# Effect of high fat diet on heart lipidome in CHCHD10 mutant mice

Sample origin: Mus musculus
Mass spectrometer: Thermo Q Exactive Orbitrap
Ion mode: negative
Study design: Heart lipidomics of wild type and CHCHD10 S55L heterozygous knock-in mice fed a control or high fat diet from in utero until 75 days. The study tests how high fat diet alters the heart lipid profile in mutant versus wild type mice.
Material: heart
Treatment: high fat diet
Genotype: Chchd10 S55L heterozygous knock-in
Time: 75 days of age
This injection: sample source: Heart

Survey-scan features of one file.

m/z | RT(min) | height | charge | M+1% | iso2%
624.2872 | 5.37 | 6.5e4 | - | - | -
1167.6242 | 5.37 | 6.3e4 | - | - | -
678.3105 | 5.37 | 5.9e4 | - | - | -
452.2786 | 5.37 | 5.8e4 | - | - | -
665.2822 | 5.37 | 5.5e4 | - | - | -
232.9314 | 5.37 | 5.2e4 | - | - | -
1043.6113 | 5.39 | 6.1e5 | 1 | 53 | 24
465.2493 | 5.39 | 1.7e5 | 1 | 29 | -
1107.6637 | 5.39 | 1.7e5 | 1 | 71 | 24
844.5167 | 5.39 | 1.5e5 | 1 | 51 | -
1111.5985 | 5.39 | 1.2e5 | - | - | -
298.2468 | 5.39 | 1.1e5 | - | - | -
784.2673 | 5.39 | 6.0e4 | - | - | -
309.1700 | 5.39 | 5.4e4 | - | - | -
705.2595 | 5.39 | 5.1e4 | - | - | -
557.2873 | 5.41 | 2.8e5 | 1 | 32 | -
654.3415 | 5.41 | 9.8e4 | 1 | 44 | -
1133.6785 | 5.41 | 9.3e4 | - | - | -
1019.6112 | 5.43 | 6.5e5 | 1 | 57 | 17
682.3337 | 5.43 | 1.1e5 | 1 | 42 | -
303.2330 | 5.43 | 9.5e4 | - | - | -
631.3364 | 5.43 | 9.2e4 | - | - | -
1104.5848 | 5.43 | 6.9e4 | 1 | 56 | -
1155.5848 | 5.43 | 6.2e4 | - | - | -
585.2568 | 5.45 | 3.5e5 | 1 | 30 | -
1001.5646 | 5.45 | 2.3e5 | 1 | 70 | -
598.2559 | 5.45 | 2.1e5 | 1 | 28 | -
636.2535 | 5.45 | 2.1e5 | 1 | 44 | -
1025.5636 | 5.45 | 1.6e5 | 1 | 72 | -
596.3345 | 5.45 | 1.6e5 | 1 | 30 | -
620.2366 | 5.45 | 1.4e5 | 1 | 32 | -
433.2359 | 5.45 | 1.4e5 | 1 | 26 | -
1087.5987 | 5.45 | 1.0e5 | 1 | 88 | -
1047.5469 | 5.45 | 8.9e4 | - | - | -
1024.5487 | 5.45 | 8.5e4 | - | - | -
555.2821 | 5.45 | 7.7e4 | - | - | -
600.2035 | 5.45 | 6.9e4 | - | - | -
648.2088 | 5.45 | 6.3e4 | - | - | -
646.2070 | 5.45 | 4.9e4 | - | - | -
450.2628 | 5.47 | 3.3e5 | 1 | 26 | -
